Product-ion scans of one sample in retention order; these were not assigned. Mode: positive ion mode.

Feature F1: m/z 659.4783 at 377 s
strong (>30%): 227.1988
medium (5-30%): 89.0580 133.0840 228.2020 641.4476 659.4777
weak (<5%): 177.1102 642.4519

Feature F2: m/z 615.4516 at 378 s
strong (>30%): 227.1989
medium (5-30%): 89.0580 133.0841 228.2023 597.4213 615.4501
weak (<5%): 598.4255

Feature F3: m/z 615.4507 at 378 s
strong (>30%): 227.1987
medium (5-30%): 133.0839 228.2021 597.4208 598.4246 615.4505
weak (<5%): 89.0582 177.1100

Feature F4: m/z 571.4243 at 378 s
strong (>30%): 227.1988
medium (5-30%): 228.2018 553.3945 571.4248
weak (<5%): 89.0583 133.0839 554.3979

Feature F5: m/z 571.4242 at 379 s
strong (>30%): 227.1986
medium (5-30%): 228.2018 553.3939 554.3973 571.4241
weak (<5%): 89.0578 133.0837

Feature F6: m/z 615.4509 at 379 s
strong (>30%): 227.1987
medium (5-30%): 133.0838 228.2020 597.4208 615.4509
weak (<5%): 89.0580 598.4237

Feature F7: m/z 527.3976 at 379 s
strong (>30%): 227.1987
medium (5-30%): 228.2019 509.3677 527.3964
weak (<5%): 89.0582 133.0837 510.3707

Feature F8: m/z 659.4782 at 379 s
strong (>30%): 227.1987
medium (5-30%): 89.0577 133.0837 228.2022 641.4451 659.4776

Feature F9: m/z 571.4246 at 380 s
strong (>30%): 227.1990
medium (5-30%): 228.2021 553.3950 571.4244
weak (<5%): 89.0582 133.0839 554.3986

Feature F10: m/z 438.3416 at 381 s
strong (>30%): 227.1986
medium (5-30%): 228.2022 421.3156
weak (<5%): 438.3399

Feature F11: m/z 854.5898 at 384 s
strong (>30%): 854.5845
medium (5-30%): 89.0578 133.0837 177.1088 191.1062 247.2046 291.2300 837.5531 851.4761 851.5559 852.5643
weak (<5%): 85.0984 87.0415 103.0370 131.0692 147.0799 149.0897 163.1081 165.0872 175.0938 178.1167 261.2177 292.2341 335.2569 838.5464 850.5213 851.9968 852.4810

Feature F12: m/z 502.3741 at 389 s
strong (>30%): 133.0835 359.2036 485.3459 502.3768
medium (5-30%): 85.0985 89.0568 121.0625 147.0765 165.0891 177.1091 209.1149 247.2021 291.2316 292.2328 441.3253 486.3476 487.3490
weak (<5%): 166.0907 175.0923 271.1480 360.2075

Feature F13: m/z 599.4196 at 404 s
strong (>30%): 227.1983
medium (5-30%): 133.0841 228.2018 599.4173
weak (<5%): 89.0583 177.1092 255.2292

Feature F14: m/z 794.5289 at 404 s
strong (>30%): 794.5299
medium (5-30%): 85.0995 87.0420 89.0583 131.0834 133.0854 135.0828 147.0764 161.0785 161.1288 177.1116 179.1355 191.1138 199.1205 205.1046 227.1672 247.2013 248.2049 291.2267 293.1645 435.2980 790.4870 792.4778 792.5276 792.9578
weak (<5%): 613.3741 725.0596 790.5780

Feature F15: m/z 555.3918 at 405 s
strong (>30%): 227.1993
medium (5-30%): 89.0597 228.2011 255.2290 555.3910
weak (<5%): 133.0841 177.1104 257.2237 509.3657 553.2973 553.3370

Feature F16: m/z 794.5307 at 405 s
strong (>30%): 133.0837 794.5381
medium (5-30%): 85.0983 87.0426 89.0593 90.0630 117.0873 127.1448 144.0748 146.0935 159.1138 177.1122 227.1975 247.2012 289.2473 291.2297 307.2054 326.2738 363.1868 411.1064 452.2305 713.3818 736.3982 767.4797 770.4816 790.4913 790.5383 791.5098

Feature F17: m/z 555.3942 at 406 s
strong (>30%): 227.1981
medium (5-30%): 228.2030 255.2298 553.3354 555.3910
weak (<5%): 89.0582 133.0837

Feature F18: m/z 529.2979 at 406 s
strong (>30%): 255.2311 529.2994
medium (5-30%): 89.0592 133.0826 256.2344 457.2756 526.4256
weak (<5%): 81.0680 86.0608 145.0993 147.1164 166.0851 223.1678 227.2016 232.1284 271.2258 303.1060 305.1066 327.2041 411.2742 458.2845 500.4049 509.4220 522.3394 522.8443 526.3721 526.8561 527.3957

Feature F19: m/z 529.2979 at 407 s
strong (>30%): 255.2307 529.2984
medium (5-30%): 89.0577 133.0852 227.1948 256.2325 457.2787 509.3952 522.8301 525.8552 526.3552 526.4318 527.3934
weak (<5%): 85.0984 137.1352 144.0808 146.0829 151.9258 254.1401 263.7748 265.2592 340.6832 371.2063 432.4142 511.4203 513.3534 522.3390 526.4648

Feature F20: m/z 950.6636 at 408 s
strong (>30%): 255.2299 950.6652
medium (5-30%): 89.0597 133.0841 177.1096 256.2327

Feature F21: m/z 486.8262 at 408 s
strong (>30%): 255.2296 485.2749
medium (5-30%): 81.0677 89.0591 133.0839 177.1086 211.2028 256.2323 413.2543
weak (<5%): 111.1118 144.0731 149.1292 155.0952 163.1457 167.0010 178.1109 353.2676 373.7168 411.3165 478.3092 478.8137

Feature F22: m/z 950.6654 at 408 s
strong (>30%): 255.2296 950.6661
medium (5-30%): 89.0583 133.0822 256.2341
weak (<5%): 87.0426 947.6073

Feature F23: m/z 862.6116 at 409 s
strong (>30%): 255.2299 862.6128
medium (5-30%): 89.0581 133.0844 256.2332

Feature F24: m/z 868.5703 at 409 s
strong (>30%): 868.5715
medium (5-30%): 255.2302 256.2336 864.6151
weak (<5%): 257.2365 639.3563 865.5425 865.6214 866.5670

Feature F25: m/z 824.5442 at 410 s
strong (>30%): 824.5443
weak (<5%): 255.2303 256.2333 257.2341 595.3289 820.5938 821.5866

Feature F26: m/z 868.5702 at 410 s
strong (>30%): 868.5720
medium (5-30%): 256.2338
weak (<5%): 89.0602 133.0836 177.1084 255.2288 257.2366 639.3553 864.6224 865.5230 865.6184 866.5411 866.5963

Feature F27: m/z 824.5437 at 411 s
strong (>30%): 824.5443
medium (5-30%): 255.2298
weak (<5%): 256.2335 257.2401 595.3339 820.5940 821.5988

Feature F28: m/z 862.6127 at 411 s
strong (>30%): 255.2296 862.6115
medium (5-30%): 89.0585 133.0827 256.2330

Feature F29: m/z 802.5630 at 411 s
strong (>30%): 255.2302
medium (5-30%): 89.0575 133.0835 256.2325 802.5633
weak (<5%): 177.1099

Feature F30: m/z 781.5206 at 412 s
strong (>30%): 779.5144
medium (5-30%): 781.5214

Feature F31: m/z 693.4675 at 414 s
strong (>30%): 691.4614
medium (5-30%): 693.4669

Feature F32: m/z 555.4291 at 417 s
strong (>30%): 255.2301
medium (5-30%): 256.2336 537.3999 538.4036 555.4276
weak (<5%): 89.0579 133.0836

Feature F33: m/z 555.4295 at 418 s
strong (>30%): 255.2301
medium (5-30%): 256.2333 537.3998 538.4023 555.4299

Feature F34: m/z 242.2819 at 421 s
strong (>30%): 242.2810
weak (<5%): 85.1005 126.9800 187.1165 198.9563 200.2015 200.7783

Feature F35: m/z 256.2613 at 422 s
strong (>30%): 256.2632
weak (<5%): 95.0833 110.0953 119.0860 156.0915 174.8940 228.2324 238.2509

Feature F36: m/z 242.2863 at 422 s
strong (>30%): 242.2826
weak (<5%): 85.0984 99.1158 222.1327 223.8943

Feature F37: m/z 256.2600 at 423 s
strong (>30%): 256.2628
medium (5-30%): 85.0450 99.1131 111.1165 134.0846 137.0925 161.1325 218.9131 220.8574 242.8894

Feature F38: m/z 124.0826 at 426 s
strong (>30%): 124.0838
weak (<5%): 96.0809

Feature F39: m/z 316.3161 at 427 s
strong (>30%): 298.3113 316.3198
medium (5-30%): 84.0897 95.0880 109.0984 230.9150 255.2532 268.2980 269.3004 280.2967 287.1751 296.2891 299.3123 314.3066
weak (<5%): 144.1331 160.0878 314.1168

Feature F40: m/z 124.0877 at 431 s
strong (>30%): 124.0844
medium (5-30%): 107.0573

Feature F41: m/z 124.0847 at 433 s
strong (>30%): 124.0849
medium (5-30%): 107.0591
weak (<5%): 84.9374 113.9587

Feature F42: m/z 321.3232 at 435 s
strong (>30%): 319.3106 321.3255
medium (5-30%): 123.0914 178.1636 213.1080 278.1276 283.2076 303.2166 305.2950 318.8089

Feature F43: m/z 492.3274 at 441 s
strong (>30%): 283.2614
medium (5-30%): 81.0671 89.0566 133.0838 177.1106 188.0980 239.2354 240.2541 256.2354 284.2654 397.2461
weak (<5%): 86.0947 95.0912 98.9296 123.0925 184.0561 222.1414 233.1941 242.8772 244.1494 329.2263 340.2030 364.2201 373.2184 398.2556 490.1397

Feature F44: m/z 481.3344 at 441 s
strong (>30%): 283.2621
medium (5-30%): 89.0583 133.0836 177.1123 221.1341 284.2656
weak (<5%): 87.0407 97.0999 109.0956

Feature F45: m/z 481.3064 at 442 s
strong (>30%): 283.2614 481.3069
medium (5-30%): 89.0576 133.0833 177.1098 284.2634
weak (<5%): 85.0973 87.0410 109.0993 239.2394 479.3390

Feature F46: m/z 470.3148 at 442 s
strong (>30%): 283.2618
medium (5-30%): 95.0826 133.0859 177.1095 254.1415 284.2657 466.5296 470.3161
weak (<5%): 81.0678 122.0600 123.1178 139.1452 144.0779 149.0258 184.1329 188.0978 210.1172 239.2361 249.1764 274.2569 285.2706 286.9573 307.1736 333.1943 453.5432 467.3971 467.8087 468.3112

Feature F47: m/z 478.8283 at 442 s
strong (>30%): 283.2629
medium (5-30%): 89.0563 97.0989 117.0899 133.0764 239.2376 284.2643
weak (<5%): 81.0696 95.0822 139.0493 157.1203 177.0959 233.1796 285.2630 308.2272 329.7236 377.2122 415.3279 470.3059

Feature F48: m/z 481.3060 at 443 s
strong (>30%): 481.3065
medium (5-30%): 283.2605 284.2668
weak (<5%): 89.0600 95.0832 106.8479 109.1080 117.0869 133.0821 134.0916 135.0984 177.1052 208.1518 221.1439 239.2406 265.1526 285.2702 293.1389 329.2314 380.2440 415.3383 436.0440 456.2390 470.3216 470.8168 471.5646 478.3044 479.3302

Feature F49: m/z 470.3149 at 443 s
strong (>30%): 283.2615
medium (5-30%): 81.0668 89.0579 95.0827 96.0838 97.0990 137.1294 239.2347 284.2685 351.2125 377.2201 397.2536 467.5381 470.3200
weak (<5%): 97.0640 109.0882 113.1368 123.1125 135.1076 197.1041 232.1175 251.0419 261.2586 350.3342 398.2672 422.3640 431.3630 467.2295

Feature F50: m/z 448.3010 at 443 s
strong (>30%): 136.0723 182.0787 283.2620
medium (5-30%): 81.0674 89.0570 98.1003 98.9805 125.0246 133.0842 137.0626 144.0741 146.1125 177.1094 183.1706 213.0080 232.1248 234.0571 239.2381 255.2244 282.7538 284.2776 305.2607 307.7171 402.3581 406.2837 429.3377 433.3336 445.3725

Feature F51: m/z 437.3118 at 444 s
strong (>30%): 283.2608
medium (5-30%): 87.0417 89.0577 98.9821 107.0848 132.0721 133.0851 171.0100 171.1425 177.1086 199.1232 221.1344 284.2650 317.2435 367.0270 377.2590 434.6863 435.3270
weak (<5%): 83.0827 89.0174 102.0648 109.0983 137.0478 169.0307 283.1704 411.3328 428.2863 435.3697

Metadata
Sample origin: Homo sapiens
Acquired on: maXis
Study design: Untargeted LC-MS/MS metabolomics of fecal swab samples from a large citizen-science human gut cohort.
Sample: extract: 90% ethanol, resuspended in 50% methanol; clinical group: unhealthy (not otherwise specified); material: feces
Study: AmericanGut3K dataset
Accession: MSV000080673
